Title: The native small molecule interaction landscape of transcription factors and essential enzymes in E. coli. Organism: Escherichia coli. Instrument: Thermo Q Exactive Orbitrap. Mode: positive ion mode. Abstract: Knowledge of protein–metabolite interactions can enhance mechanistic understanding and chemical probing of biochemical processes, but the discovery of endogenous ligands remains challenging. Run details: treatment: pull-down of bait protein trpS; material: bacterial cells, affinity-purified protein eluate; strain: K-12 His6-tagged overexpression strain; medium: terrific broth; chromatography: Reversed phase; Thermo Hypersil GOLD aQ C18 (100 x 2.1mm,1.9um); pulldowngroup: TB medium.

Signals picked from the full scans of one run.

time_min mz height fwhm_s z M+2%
7.51 583.410 7.8e5 8 - -
7.51 557.454 7.1e5 5 - -
7.51 548.433 2.1e5 6 - -
7.51 425.376 1.1e5 11 - -
7.51 117.988 8.6e4 8 - -
7.53 450.300 2.1e5 5 - -
7.55 529.439 6.2e7 7 1 5
7.55 545.433 1.6e7 7 1 4
7.55 561.428 9.6e6 7 1 6
7.55 497.433 3.2e6 6 1 -
7.55 488.313 1.2e6 5 - -
7.55 513.428 9.2e5 6 - -
7.55 532.436 8.0e5 7 - -
7.55 466.295 2.2e5 6 - -
7.55 564.429 1.5e5 6 - -
7.57 488.441 3.3e5 6 1 -
7.59 516.331 4.5e6 5 1 -
7.59 532.325 9.5e5 5 1 -
7.59 488.298 2.8e5 10 - -
7.59 292.180 1.4e5 19 - -
7.63 689.533 7.2e5 5 - -
7.63 279.264 4.0e5 61 - -
7.63 705.527 1.9e5 5 - -
7.65 733.559 6.4e5 5 - -
7.67 543.454 1.3e7 7 1 5
7.67 559.449 3.7e6 7 1 -
7.67 575.444 2.8e6 7 1 7
7.67 597.425 2.3e5 8 - -
7.67 853.600 1.1e5 5 - -
7.67 118.020 1.1e5 10 - -
7.69 235.336 4.0e5 24 - -
7.69 118.151 1.9e5 20 - -
7.69 268.255 1.2e5 23 - -
7.71 257.219 4.4e6 43 - -
7.71 511.449 3.2e5 6 - -
7.71 238.246 2.1e5 10 - -
7.73 1067.409 9.7e4 25 - -
7.75 541.459 3.6e6 5 1 -
7.75 557.454 1.0e6 5 - -
7.75 573.449 6.8e5 5 - -
7.75 405.277 1.2e5 14 - -
7.75 199.216 1.2e5 5 - -
7.75 1377.017 1.2e5 28 - -
7.77 118.156 8.7e5 7 - -
7.77 258.223 5.6e5 42 - -
7.81 242.283 1.0e7 14 1 -
7.81 677.536 1.3e6 5 1 -
7.81 709.526 9.8e5 4 - -
7.81 693.531 8.3e5 5 - -
7.81 203.243 1.6e5 14 - -
7.81 353.207 1.6e5 42 - -
7.81 155.154 1.5e5 45 - -
7.81 258.216 1.1e5 18 - -
7.83 585.486 2.3e6 5 1 -
7.83 534.400 1.4e5 14 - -
7.85 617.475 8.6e5 7 - -
7.85 601.481 7.2e5 5 - -
7.85 117.987 1.6e5 14 - -
7.87 118.088 9.1e5 19 - -
7.87 235.143 5.2e5 13 - -
7.89 629.512 1.6e6 5 - -
7.89 118.155 7.1e5 11 - -
7.89 645.507 4.1e5 4 - -
7.89 118.149 1.9e5 12 - -
7.89 141.107 1.5e5 24 - -
7.89 255.218 1.4e5 11 - -
7.89 329.246 1.1e5 10 - -
7.91 141.102 1.8e5 63 - -
7.91 164.143 1.5e5 7 - -
7.93 673.538 5.8e5 5 - -
7.95 118.157 1.0e6 14 - -
7.95 292.274 2.0e5 19 - -
7.95 118.094 1.7e5 8 - -
7.95 425.375 9.8e4 6 - -
8.03 369.202 1.0e5 7 - -
8.09 118.158 6.2e5 13 - -
8.11 118.260 1.4e5 12 - -
8.13 642.399 4.6e5 5 - -
8.13 118.094 1.9e5 13 - -
8.15 141.102 1.6e5 8 - -
8.15 199.216 1.5e5 20 - -
8.15 105.138 1.3e5 12 - -
8.23 656.529 3.1e5 5 - -
8.25 405.277 2.0e5 21 - -
8.25 333.204 1.7e5 37 - -
8.27 606.341 3.9e5 4 - -
8.27 568.477 3.8e5 4 - -
8.27 142.158 3.1e5 14 - -
8.27 613.454 1.5e5 6 - -
8.29 500.370 4.6e5 4 - -
8.29 540.446 3.2e5 5 - -
8.29 297.216 1.6e5 13 - -
8.29 292.180 1.6e5 16 - -
8.31 242.283 4.4e7 18 1 2
8.31 748.555 5.0e5 6 1 -
8.31 792.581 3.6e5 5 - -
8.31 676.498 2.7e5 5 - -
8.33 704.529 5.7e5 7 1 -
8.33 720.523 3.4e5 5 - -
8.33 616.477 2.6e5 6 - -
